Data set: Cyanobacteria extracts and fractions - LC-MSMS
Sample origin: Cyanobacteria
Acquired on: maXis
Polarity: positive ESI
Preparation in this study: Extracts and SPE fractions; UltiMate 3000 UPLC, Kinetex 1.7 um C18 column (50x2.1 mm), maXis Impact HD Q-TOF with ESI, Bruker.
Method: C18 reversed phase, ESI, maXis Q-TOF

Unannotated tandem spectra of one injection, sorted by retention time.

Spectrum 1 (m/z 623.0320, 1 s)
ms2 <- data.frame(MZ = c(289.930, 290.914, 331.942, 351.950, 393.963, 395.961, 413.971, 415.966, 455.982, 457.979, 475.990, 477.985, 540.004, 541.006, 558.015, 623.031),
  rel_int = c(5, 4, 10, 7, 19, 4, 14, 10, 16, 4, 16, 35, 86, 11, 30, 100))

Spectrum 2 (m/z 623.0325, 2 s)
ms2 <- data.frame(MZ = c(269.923, 289.932, 331.943, 351.951, 353.947, 393.963, 413.969, 415.966, 455.982, 457.979, 475.989, 477.984, 478.980, 540.004, 541.005, 558.016, 559.019, 623.032),
  rel_int = c(4, 7, 11, 7, 4, 19, 11, 12, 17, 5, 18, 33, 4, 88, 11, 29, 4, 100))

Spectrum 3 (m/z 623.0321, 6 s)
ms2 <- data.frame(MZ = c(289.930, 290.913, 331.943, 351.950, 393.963, 413.970, 415.967, 455.982, 457.978, 475.989, 477.985, 478.982, 540.004, 541.008, 558.014, 623.031),
  rel_int = c(5, 4, 10, 7, 17, 12, 12, 18, 5, 18, 34, 4, 82, 9, 26, 100))

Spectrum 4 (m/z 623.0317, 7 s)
ms2 <- data.frame(MZ = c(289.930, 331.943, 351.950, 353.944, 393.962, 413.969, 415.965, 455.982, 457.977, 475.990, 477.984, 478.990, 540.004, 541.007, 558.015, 623.031),
  rel_int = c(6, 10, 6, 4, 18, 12, 12, 15, 5, 16, 29, 4, 80, 10, 27, 100))

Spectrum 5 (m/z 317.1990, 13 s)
ms2 <- data.frame(MZ = c(70.030, 84.047, 112.056, 154.940, 162.970, 182.941, 190.966, 192.965, 194.925, 200.953, 201.956, 202.955, 216.932, 218.964, 219.965, 220.965, 228.987, 246.997),
  rel_int = c(21, 21, 21, 17, 26, 55, 41, 21, 22, 47, 18, 18, 19, 100, 30, 29, 29, 27))

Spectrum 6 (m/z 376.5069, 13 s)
ms2 <- data.frame(MZ = c(182.941, 183.944, 184.940, 190.968, 198.920, 200.952, 201.953, 202.951, 218.965, 219.965, 220.961, 237.061, 240.936, 270.931, 278.973, 296.939, 314.939, 335.019),
  rel_int = c(30, 9, 6, 10, 6, 31, 10, 6, 100, 25, 19, 6, 6, 6, 8, 6, 6, 6))

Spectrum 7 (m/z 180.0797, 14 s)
ms2 <- data.frame(MZ = c(106.034, 107.041, 120.052, 121.060, 122.063, 134.069, 162.067, 180.080),
  rel_int = c(10, 2, 14, 100, 8, 4, 3, 47))

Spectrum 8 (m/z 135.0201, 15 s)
ms2 <- data.frame(MZ = c(60.973, 62.988, 65.000, 67.017, 72.992, 73.982, 77.998, 79.006, 80.010, 92.017, 93.024, 94.005, 94.031, 102.061, 110.031, 119.005, 125.019, 135.020),
  rel_int = c(36, 54, 9, 10, 93, 15, 36, 18, 11, 100, 43, 13, 74, 9, 46, 28, 8, 60))

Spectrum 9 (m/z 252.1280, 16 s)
ms2 <- data.frame(MZ = c(72.993, 86.063, 104.076, 105.079, 132.075, 252.128),
  rel_int = c(2, 1, 100, 5, 18, 16))

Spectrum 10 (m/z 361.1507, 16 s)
ms2 <- data.frame(MZ = c(184.062, 185.070, 198.079, 199.087, 223.090, 241.101, 242.109, 243.116, 244.089, 245.073, 255.083, 257.098, 258.105, 302.099, 302.134, 317.122, 318.126, 361.150),
  rel_int = c(7, 11, 13, 11, 9, 13, 8, 7, 19, 9, 11, 14, 15, 9, 20, 58, 9, 100))

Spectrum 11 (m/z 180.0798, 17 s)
ms2 <- data.frame(MZ = c(106.034, 107.041, 120.052, 121.060, 122.063, 134.069, 162.067, 180.080),
  rel_int = c(11, 2, 16, 100, 8, 4, 3, 41))

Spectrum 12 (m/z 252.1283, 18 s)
ms2 <- data.frame(MZ = c(72.993, 86.062, 104.076, 105.079, 120.051, 132.075, 180.079, 252.128),
  rel_int = c(3, 2, 100, 4, 2, 17, 1, 17))

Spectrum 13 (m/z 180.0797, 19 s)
ms2 <- data.frame(MZ = c(91.021, 106.034, 107.042, 120.052, 121.000, 121.060, 122.063, 134.069, 137.033, 162.067, 180.080),
  rel_int = c(2, 12, 2, 13, 2, 100, 8, 4, 2, 2, 42))

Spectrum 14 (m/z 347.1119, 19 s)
ms2 <- data.frame(MZ = c(146.035, 157.059, 174.033, 186.077, 195.057, 197.073, 199.089, 200.096, 227.085, 229.099, 244.088, 244.123, 259.113, 268.090, 269.099, 270.104, 288.118, 303.106),
  rel_int = c(17, 22, 18, 32, 26, 31, 18, 49, 26, 16, 23, 22, 21, 18, 19, 18, 23, 100))

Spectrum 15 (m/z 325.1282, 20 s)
ms2 <- data.frame(MZ = c(85.005, 91.021, 102.023, 107.018, 119.020, 136.049, 137.033, 138.037, 146.034, 147.018, 160.051, 179.048, 188.049, 196.076, 198.034, 216.046, 220.078, 265.102),
  rel_int = c(5, 4, 17, 6, 18, 100, 54, 4, 21, 12, 5, 41, 4, 17, 6, 10, 7, 5))

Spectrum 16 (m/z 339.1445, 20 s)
ms2 <- data.frame(MZ = c(85.006, 102.023, 107.018, 119.020, 123.016, 136.049, 137.052, 146.034, 147.018, 151.050, 160.052, 188.049, 193.065, 198.035, 210.093, 216.047, 220.078, 265.103),
  rel_int = c(4, 11, 6, 10, 5, 100, 9, 21, 6, 21, 4, 4, 28, 5, 18, 11, 8, 10))

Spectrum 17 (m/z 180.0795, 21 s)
ms2 <- data.frame(MZ = c(91.021, 106.034, 107.041, 120.052, 121.060, 122.063, 134.069, 162.068, 180.080),
  rel_int = c(1, 10, 2, 15, 100, 6, 4, 4, 47))

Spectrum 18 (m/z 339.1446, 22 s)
ms2 <- data.frame(MZ = c(85.006, 102.024, 107.018, 119.019, 121.036, 123.015, 136.049, 137.052, 146.035, 147.019, 148.050, 151.050, 193.065, 198.035, 210.093, 216.047, 220.078, 265.103),
  rel_int = c(6, 11, 5, 14, 4, 4, 100, 8, 23, 6, 6, 18, 21, 5, 13, 10, 8, 8))

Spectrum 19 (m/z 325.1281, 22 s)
ms2 <- data.frame(MZ = c(85.005, 91.021, 102.023, 107.018, 119.020, 136.048, 137.033, 138.042, 146.034, 147.019, 160.052, 179.048, 191.060, 196.076, 198.036, 216.047, 220.078, 265.103),
  rel_int = c(5, 5, 18, 7, 18, 100, 58, 9, 22, 11, 6, 44, 5, 25, 7, 12, 9, 7))

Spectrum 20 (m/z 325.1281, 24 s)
ms2 <- data.frame(MZ = c(85.006, 91.021, 102.023, 107.019, 119.020, 136.049, 137.033, 138.045, 146.035, 147.020, 179.049, 180.053, 191.060, 196.076, 198.036, 216.045, 220.078, 265.101),
  rel_int = c(5, 6, 16, 8, 13, 100, 59, 22, 15, 12, 46, 5, 5, 20, 4, 9, 4, 6))

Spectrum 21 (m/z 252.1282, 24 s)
ms2 <- data.frame(MZ = c(72.990, 84.924, 86.062, 91.022, 97.045, 104.076, 105.080, 107.016, 130.039, 132.075, 133.079, 134.032, 136.047, 163.020, 176.912, 248.954, 252.126),
  rel_int = c(2, 2, 5, 2, 1, 100, 5, 1, 2, 23, 2, 1, 1, 1, 1, 1, 16))

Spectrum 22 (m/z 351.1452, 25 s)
ms2 <- data.frame(MZ = c(86.026, 96.013, 99.024, 119.020, 128.043, 136.049, 137.033, 147.020, 162.067, 173.037, 179.048, 188.049, 198.035, 216.047, 217.051, 222.094, 259.092, 291.120),
  rel_int = c(18, 9, 9, 32, 100, 39, 99, 16, 91, 10, 60, 13, 40, 67, 12, 42, 17, 13))

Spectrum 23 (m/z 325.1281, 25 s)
ms2 <- data.frame(MZ = c(85.005, 102.023, 107.016, 119.020, 136.048, 137.033, 138.042, 146.035, 147.018, 160.052, 179.049, 180.051, 188.049, 196.076, 198.033, 216.046, 220.078, 265.104),
  rel_int = c(4, 17, 5, 9, 100, 42, 9, 20, 6, 4, 49, 4, 7, 26, 3, 17, 9, 8))

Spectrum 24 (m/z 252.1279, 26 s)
ms2 <- data.frame(MZ = c(60.041, 70.028, 72.992, 86.063, 100.986, 104.076, 105.079, 109.070, 132.074, 133.076, 165.000, 209.932, 252.128),
  rel_int = c(2, 2, 3, 2, 1, 100, 2, 2, 14, 2, 2, 1, 24))

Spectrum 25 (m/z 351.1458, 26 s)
ms2 <- data.frame(MZ = c(86.027, 91.021, 96.012, 119.018, 128.042, 135.016, 136.049, 137.033, 147.019, 162.067, 179.049, 198.034, 199.040, 216.047, 222.095, 259.091, 276.071, 291.120),
  rel_int = c(25, 12, 13, 18, 99, 11, 31, 88, 22, 100, 45, 45, 9, 74, 32, 23, 11, 9))

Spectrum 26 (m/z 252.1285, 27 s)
ms2 <- data.frame(MZ = c(86.014, 86.063, 104.076, 105.080, 132.074, 137.994, 168.889, 168.944, 187.962, 252.129),
  rel_int = c(1, 1, 100, 3, 16, 1, 1, 2, 1, 21))

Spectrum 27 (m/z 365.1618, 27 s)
ms2 <- data.frame(MZ = c(72.007, 84.010, 100.043, 110.030, 119.020, 136.049, 137.033, 142.060, 143.061, 176.084, 179.048, 194.095, 198.036, 216.046, 236.112, 273.109, 305.136, 365.161),
  rel_int = c(11, 11, 10, 22, 8, 15, 36, 100, 10, 14, 12, 14, 10, 31, 10, 33, 11, 12))

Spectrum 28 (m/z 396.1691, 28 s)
ms2 <- data.frame(MZ = c(72.008, 102.024, 178.063, 190.065, 207.093, 208.096, 217.078, 218.062, 225.106, 250.091, 259.094, 262.103, 267.119, 277.104, 278.106, 287.089, 322.128, 336.147),
  rel_int = c(10, 6, 7, 21, 100, 12, 16, 8, 4, 15, 3, 3, 20, 24, 3, 4, 4, 5))

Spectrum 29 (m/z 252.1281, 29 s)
ms2 <- data.frame(MZ = c(72.992, 86.064, 95.029, 104.076, 105.078, 130.037, 132.074, 133.073, 153.869, 252.128),
  rel_int = c(3, 2, 2, 100, 5, 2, 24, 3, 2, 20))

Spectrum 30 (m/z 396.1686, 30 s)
ms2 <- data.frame(MZ = c(72.007, 102.024, 178.064, 190.064, 207.093, 208.093, 217.079, 218.063, 225.108, 250.094, 262.103, 267.119, 268.120, 277.105, 287.090, 291.123, 322.131, 336.145),
  rel_int = c(16, 10, 7, 19, 100, 10, 16, 9, 3, 10, 4, 14, 4, 23, 3, 3, 3, 6))

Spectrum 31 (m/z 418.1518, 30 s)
ms2 <- data.frame(MZ = c(90.998, 102.029, 104.079, 151.046, 227.973, 344.120, 358.133, 369.092, 401.124, 402.125, 418.151),
  rel_int = c(2, 2, 3, 3, 2, 3, 5, 7, 13, 4, 100))

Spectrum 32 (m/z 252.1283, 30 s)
ms2 <- data.frame(MZ = c(84.926, 86.061, 91.020, 104.076, 105.079, 119.020, 132.074, 133.079, 136.050, 152.997, 252.128),
  rel_int = c(3, 2, 2, 100, 3, 3, 28, 2, 3, 2, 22))

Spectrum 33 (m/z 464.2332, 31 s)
ms2 <- data.frame(MZ = c(108.015, 137.033, 140.081, 157.111, 164.083, 165.086, 174.069, 192.081, 193.083, 209.109, 216.048, 224.107, 275.162, 299.050, 335.184, 355.153, 390.195, 464.233),
  rel_int = c(11, 13, 14, 15, 35, 8, 9, 100, 12, 12, 14, 11, 10, 10, 20, 14, 11, 17))

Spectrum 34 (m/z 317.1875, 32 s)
ms2 <- data.frame(MZ = c(91.021, 105.039, 107.054, 119.057, 131.058, 143.061, 145.075, 147.095, 155.061, 159.069, 173.073, 175.087, 180.963, 183.094, 197.109, 255.138, 285.881, 315.163),
  rel_int = c(38, 36, 100, 81, 75, 40, 58, 46, 56, 48, 39, 42, 43, 64, 41, 58, 55, 83))

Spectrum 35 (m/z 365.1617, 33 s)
ms2 <- data.frame(MZ = c(100.043, 110.029, 119.019, 125.041, 136.048, 137.032, 142.060, 147.018, 176.085, 179.049, 198.035, 207.095, 216.046, 217.048, 236.110, 273.106, 291.120, 305.135),
  rel_int = c(13, 32, 19, 13, 12, 49, 100, 16, 27, 28, 25, 11, 65, 17, 36, 14, 13, 13))

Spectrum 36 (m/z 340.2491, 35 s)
ms2 <- data.frame(MZ = c(100.080, 110.030, 111.014, 128.042, 141.088, 164.120, 172.134, 182.132, 183.135, 199.161, 209.145, 210.129, 211.133, 213.159, 226.174, 227.158, 276.713, 326.269),
  rel_int = c(83, 12, 12, 14, 19, 11, 11, 95, 12, 18, 59, 100, 13, 73, 14, 68, 22, 36))

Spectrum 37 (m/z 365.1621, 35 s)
ms2 <- data.frame(MZ = c(100.044, 110.030, 119.019, 125.043, 128.042, 136.047, 137.033, 142.060, 147.019, 176.084, 179.049, 188.052, 198.035, 216.046, 236.112, 276.071, 291.120, 305.136),
  rel_int = c(13, 30, 15, 11, 13, 13, 56, 100, 12, 24, 25, 8, 13, 42, 27, 8, 10, 8))

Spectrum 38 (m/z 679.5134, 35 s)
ms2 <- data.frame(MZ = c(100.080, 209.145, 210.129, 226.173, 227.157, 309.239, 326.270, 336.218, 337.206, 435.329, 436.317, 452.354, 453.347, 552.446, 562.402, 661.501, 662.506, 679.514),
  rel_int = c(2, 7, 8, 2, 1, 1, 4, 4, 2, 4, 2, 3, 2, 4, 2, 16, 7, 100))

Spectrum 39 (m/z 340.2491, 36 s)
ms2 <- data.frame(MZ = c(100.080, 110.030, 111.014, 128.043, 140.044, 141.089, 172.134, 182.132, 183.136, 199.160, 209.146, 210.130, 211.134, 213.159, 226.173, 227.157, 276.714, 326.270),
  rel_int = c(94, 14, 16, 12, 9, 22, 9, 96, 11, 21, 47, 100, 10, 70, 18, 70, 17, 34))

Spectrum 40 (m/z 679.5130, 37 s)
ms2 <- data.frame(MZ = c(100.080, 209.146, 210.130, 226.174, 228.144, 326.271, 336.218, 337.216, 343.295, 435.327, 436.320, 452.351, 453.350, 552.444, 562.398, 661.500, 662.506, 679.513),
  rel_int = c(2, 8, 10, 2, 2, 4, 5, 1, 1, 4, 3, 4, 2, 4, 2, 16, 8, 100))

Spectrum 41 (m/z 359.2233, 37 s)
ms2 <- data.frame(MZ = c(91.021, 241.109, 244.086, 246.134, 255.083, 259.123, 302.130, 317.122, 328.113, 332.206, 341.212, 341.717, 342.215, 350.218, 350.721, 351.219, 357.161, 359.223),
  rel_int = c(1, 1, 2, 2, 1, 2, 3, 5, 2, 6, 11, 5, 1, 30, 22, 3, 1, 100))

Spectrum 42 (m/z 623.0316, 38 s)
ms2 <- data.frame(MZ = c(289.931, 331.942, 351.950, 393.962, 413.969, 415.966, 455.983, 457.980, 475.989, 477.985, 540.003, 541.007, 558.016, 623.031),
  rel_int = c(5, 9, 7, 16, 13, 10, 15, 4, 16, 27, 72, 8, 23, 100))

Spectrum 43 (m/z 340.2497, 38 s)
ms2 <- data.frame(MZ = c(100.080, 110.030, 111.013, 128.044, 141.089, 154.098, 171.128, 182.132, 183.136, 199.158, 209.145, 210.130, 211.133, 213.159, 226.170, 227.156, 276.714, 326.270),
  rel_int = c(65, 12, 23, 16, 20, 24, 11, 78, 11, 9, 37, 100, 12, 63, 11, 46, 18, 26))

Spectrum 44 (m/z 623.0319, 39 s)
ms2 <- data.frame(MZ = c(269.923, 289.930, 291.924, 331.943, 333.940, 351.950, 353.945, 393.963, 413.970, 415.965, 455.983, 457.978, 475.990, 477.986, 540.004, 541.007, 558.016, 623.032),
  rel_int = c(5, 8, 4, 12, 4, 7, 4, 23, 12, 12, 20, 6, 20, 37, 94, 11, 31, 100))

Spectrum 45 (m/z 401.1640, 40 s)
ms2 <- data.frame(MZ = c(91.021, 115.930, 119.023, 134.032, 136.048, 137.032, 151.049, 174.041, 178.064, 179.046, 196.076, 198.034, 209.075, 216.048, 226.105, 227.091, 269.100, 401.163),
  rel_int = c(100, 10, 5, 7, 25, 14, 5, 5, 28, 16, 6, 6, 13, 12, 24, 9, 14, 5))

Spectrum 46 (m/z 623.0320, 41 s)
ms2 <- data.frame(MZ = c(269.923, 289.930, 329.947, 331.943, 333.938, 351.950, 373.957, 393.964, 413.971, 415.966, 455.982, 457.977, 475.990, 477.986, 540.003, 541.008, 558.016, 623.032),
  rel_int = c(5, 7, 5, 10, 5, 8, 4, 21, 13, 11, 19, 6, 19, 32, 88, 11, 28, 100))

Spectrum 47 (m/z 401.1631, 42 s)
ms2 <- data.frame(MZ = c(91.021, 92.024, 107.018, 136.049, 137.032, 178.063, 179.048, 191.055, 196.075, 209.078, 216.046, 226.104, 227.091, 251.088, 269.105, 286.127, 339.181, 341.137),
  rel_int = c(100, 13, 8, 35, 16, 48, 27, 9, 13, 23, 24, 35, 22, 15, 17, 12, 8, 19))

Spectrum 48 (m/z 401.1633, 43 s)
ms2 <- data.frame(MZ = c(91.021, 92.025, 136.048, 137.033, 175.064, 178.064, 179.048, 196.076, 197.076, 209.076, 216.047, 226.105, 227.089, 236.090, 251.087, 269.103, 286.130, 341.139),
  rel_int = c(100, 7, 18, 11, 5, 24, 17, 10, 5, 12, 9, 25, 13, 5, 4, 8, 5, 11))

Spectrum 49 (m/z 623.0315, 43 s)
ms2 <- data.frame(MZ = c(289.930, 331.943, 351.950, 393.962, 413.969, 415.966, 455.982, 457.980, 475.989, 477.985, 478.985, 540.003, 541.006, 558.014, 623.032),
  rel_int = c(5, 9, 7, 16, 9, 10, 15, 5, 13, 28, 3, 73, 8, 25, 100))

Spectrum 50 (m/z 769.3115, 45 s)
ms2 <- data.frame(MZ = c(91.021, 178.064, 179.048, 196.076, 226.105, 251.086, 269.102, 276.073, 286.130, 287.132, 293.101, 341.140, 342.143, 366.123, 383.152, 401.163, 402.167, 423.147),
  rel_int = c(23, 27, 6, 21, 6, 5, 8, 9, 24, 5, 6, 56, 10, 7, 4, 100, 28, 6))

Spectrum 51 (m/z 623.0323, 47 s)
ms2 <- data.frame(MZ = c(287.933, 289.930, 331.942, 351.950, 353.946, 393.964, 413.970, 415.966, 455.983, 457.978, 475.990, 477.985, 540.004, 541.007, 558.014, 623.031),
  rel_int = c(4, 5, 9, 6, 4, 18, 11, 11, 16, 6, 17, 31, 82, 8, 24, 100))

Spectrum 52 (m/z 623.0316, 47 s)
ms2 <- data.frame(MZ = c(289.931, 329.948, 331.944, 351.950, 373.956, 393.963, 413.971, 415.966, 455.983, 457.976, 475.990, 477.986, 540.004, 541.009, 558.015, 623.031),
  rel_int = c(6, 4, 9, 7, 4, 20, 12, 14, 16, 5, 20, 35, 85, 9, 28, 100))

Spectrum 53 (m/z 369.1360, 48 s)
ms2 <- data.frame(MZ = c(91.021, 92.025, 119.022, 133.040, 137.033, 148.052, 195.059, 197.076, 198.080, 203.063, 226.104, 227.108, 236.091, 247.917, 264.085, 273.073, 309.110, 351.120),
  rel_int = c(100, 9, 9, 2, 6, 3, 3, 54, 6, 4, 8, 2, 22, 4, 3, 6, 5, 2))

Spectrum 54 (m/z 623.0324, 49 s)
ms2 <- data.frame(MZ = c(289.930, 290.915, 331.943, 351.950, 373.957, 393.962, 413.970, 415.966, 455.983, 457.979, 475.989, 477.984, 540.003, 541.005, 558.016, 623.031),
  rel_int = c(6, 4, 11, 8, 4, 19, 11, 8, 18, 5, 17, 32, 86, 9, 26, 100))

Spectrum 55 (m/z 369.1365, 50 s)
ms2 <- data.frame(MZ = c(58.922, 70.029, 73.011, 91.021, 92.025, 136.947, 154.966, 197.075, 198.078, 226.106, 232.947, 236.089, 247.907, 266.985, 273.074, 284.999, 309.112, 351.127),
  rel_int = c(6, 6, 7, 100, 10, 6, 6, 62, 7, 7, 11, 12, 11, 11, 7, 8, 6, 13))

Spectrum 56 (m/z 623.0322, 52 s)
ms2 <- data.frame(MZ = c(269.923, 289.930, 331.943, 351.949, 353.947, 393.963, 413.971, 415.964, 455.983, 457.979, 475.989, 477.985, 478.982, 540.004, 541.007, 558.015, 623.032),
  rel_int = c(4, 5, 9, 6, 4, 20, 11, 10, 17, 6, 16, 33, 4, 84, 10, 26, 100))

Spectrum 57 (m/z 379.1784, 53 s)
ms2 <- data.frame(MZ = c(82.030, 114.062, 119.020, 124.049, 136.047, 137.033, 139.060, 147.019, 156.078, 157.079, 179.048, 190.101, 198.035, 216.047, 250.128, 287.124, 319.149, 339.174),
  rel_int = c(7, 7, 11, 16, 8, 27, 7, 8, 100, 10, 21, 19, 15, 26, 14, 9, 8, 10))

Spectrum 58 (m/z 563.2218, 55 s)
ms2 <- data.frame(MZ = c(91.021, 136.048, 178.064, 179.049, 196.076, 209.077, 216.046, 220.078, 226.105, 269.103, 276.071, 286.130, 293.100, 341.140, 365.140, 383.151, 401.163, 443.176),
  rel_int = c(100, 26, 41, 27, 51, 14, 15, 35, 38, 37, 18, 44, 18, 40, 20, 33, 31, 39))

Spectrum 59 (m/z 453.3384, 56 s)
ms2 <- data.frame(MZ = c(100.080, 182.132, 209.146, 210.129, 211.133, 213.159, 226.173, 227.158, 276.714, 277.215, 326.268, 336.218, 343.297, 389.803, 390.306, 444.334, 444.834, 453.340),
  rel_int = c(19, 35, 26, 100, 21, 11, 13, 30, 36, 17, 16, 12, 30, 31, 16, 14, 13, 42))

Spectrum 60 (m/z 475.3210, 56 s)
ms2 <- data.frame(MZ = c(91.008, 91.020, 100.082, 157.058, 302.916, 361.164, 443.155, 445.055, 454.297, 463.305, 463.809, 464.335, 465.818, 472.312, 472.814, 473.317, 473.810, 475.321),
  rel_int = c(1, 1, 1, 1, 1, 1, 1, 1, 1, 2, 2, 1, 1, 25, 22, 8, 1, 100))

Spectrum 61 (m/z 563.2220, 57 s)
ms2 <- data.frame(MZ = c(91.021, 136.048, 178.063, 179.048, 196.077, 209.077, 216.047, 220.079, 226.105, 269.103, 276.073, 286.129, 293.101, 341.139, 365.140, 383.152, 401.163, 443.175),
  rel_int = c(100, 12, 31, 31, 42, 15, 14, 37, 35, 27, 14, 34, 21, 38, 19, 23, 31, 34))

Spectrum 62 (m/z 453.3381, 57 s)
ms2 <- data.frame(MZ = c(91.021, 100.081, 128.041, 182.132, 209.145, 210.130, 211.134, 213.158, 227.157, 276.714, 277.215, 326.270, 340.244, 343.296, 344.300, 389.805, 390.306, 453.340),
  rel_int = c(11, 21, 9, 36, 24, 100, 11, 13, 31, 35, 13, 15, 9, 36, 11, 25, 16, 37))

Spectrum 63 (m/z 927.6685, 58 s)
ms2 <- data.frame(MZ = c(622.031, 644.013, 927.667),
  rel_int = c(1, 1, 100))

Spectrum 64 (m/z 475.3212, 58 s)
ms2 <- data.frame(MZ = c(116.032, 256.038, 344.846, 365.155, 370.029, 420.952, 454.299, 463.308, 463.808, 464.154, 465.312, 468.469, 472.311, 472.815, 473.320, 475.321),
  rel_int = c(1, 1, 1, 1, 1, 1, 2, 5, 3, 1, 1, 1, 24, 18, 5, 100))

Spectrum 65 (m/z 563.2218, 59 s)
ms2 <- data.frame(MZ = c(91.021, 136.049, 178.063, 179.048, 196.076, 209.077, 216.047, 220.079, 226.105, 269.102, 276.075, 286.130, 293.101, 341.141, 365.142, 383.152, 401.161, 443.176),
  rel_int = c(100, 13, 44, 31, 46, 20, 24, 43, 48, 36, 18, 54, 26, 35, 14, 26, 31, 38))

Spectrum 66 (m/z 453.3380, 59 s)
ms2 <- data.frame(MZ = c(91.021, 100.079, 174.031, 178.065, 182.131, 185.034, 206.064, 209.146, 210.130, 211.135, 216.047, 227.159, 234.059, 251.087, 276.715, 326.273, 343.293, 389.804),
  rel_int = c(92, 21, 19, 71, 36, 16, 20, 26, 100, 16, 26, 40, 17, 21, 30, 21, 23, 31))

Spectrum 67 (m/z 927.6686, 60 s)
ms2 <- data.frame(MZ = c(311.236, 621.997, 901.366, 904.371, 908.362, 908.873, 927.669),
  rel_int = c(2, 2, 2, 2, 4, 3, 100))

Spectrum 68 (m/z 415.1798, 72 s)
ms2 <- data.frame(MZ = c(85.005, 91.021, 92.024, 136.048, 151.050, 175.063, 178.064, 193.065, 197.075, 209.077, 210.094, 216.047, 226.105, 227.107, 236.091, 283.120, 300.146, 341.140),
  rel_int = c(4, 100, 8, 23, 8, 6, 21, 12, 4, 9, 10, 7, 24, 5, 7, 5, 5, 8))

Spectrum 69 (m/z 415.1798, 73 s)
ms2 <- data.frame(MZ = c(91.021, 92.025, 136.049, 151.050, 175.063, 178.064, 193.065, 198.036, 209.076, 210.092, 216.048, 225.096, 226.104, 227.109, 236.091, 241.105, 300.147, 341.137),
  rel_int = c(100, 10, 26, 10, 5, 19, 15, 4, 9, 12, 7, 5, 30, 6, 7, 6, 5, 8))

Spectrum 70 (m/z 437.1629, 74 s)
ms2 <- data.frame(MZ = c(91.021, 107.021, 188.902, 409.128, 435.311, 437.160),
  rel_int = c(14, 5, 8, 5, 5, 100))

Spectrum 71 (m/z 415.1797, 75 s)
ms2 <- data.frame(MZ = c(91.021, 92.024, 136.048, 148.051, 148.989, 151.050, 178.065, 193.065, 197.075, 209.074, 210.093, 216.048, 226.104, 227.106, 236.094, 241.108, 283.120, 341.138),
  rel_int = c(100, 7, 35, 4, 6, 10, 15, 14, 5, 11, 12, 5, 30, 4, 5, 7, 5, 10))

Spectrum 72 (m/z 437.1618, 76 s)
ms2 <- data.frame(MZ = c(85.007, 91.020, 136.948, 140.987, 170.013, 170.999, 172.012, 178.065, 179.070, 217.103, 225.024, 243.043, 250.011, 260.067, 261.052, 320.940, 377.104, 437.162),
  rel_int = c(6, 100, 4, 6, 13, 6, 5, 15, 4, 4, 6, 9, 4, 8, 5, 4, 4, 22))

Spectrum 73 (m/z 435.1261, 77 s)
ms2 <- data.frame(MZ = c(91.021, 92.025, 137.033, 152.985, 170.013, 175.062, 178.063, 179.067, 228.970, 231.042, 250.009, 260.066, 280.000, 280.917, 283.097, 320.091, 375.107, 433.218),
  rel_int = c(100, 5, 5, 5, 15, 5, 39, 9, 4, 4, 5, 4, 4, 4, 4, 7, 8, 5))

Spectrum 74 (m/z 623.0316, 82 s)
ms2 <- data.frame(MZ = c(289.930, 329.948, 331.943, 351.951, 353.945, 373.955, 393.963, 413.970, 415.965, 455.983, 457.977, 475.989, 477.985, 478.981, 540.003, 541.006, 558.014, 623.032),
  rel_int = c(6, 4, 11, 8, 4, 5, 20, 10, 9, 16, 5, 18, 33, 4, 85, 11, 28, 100))
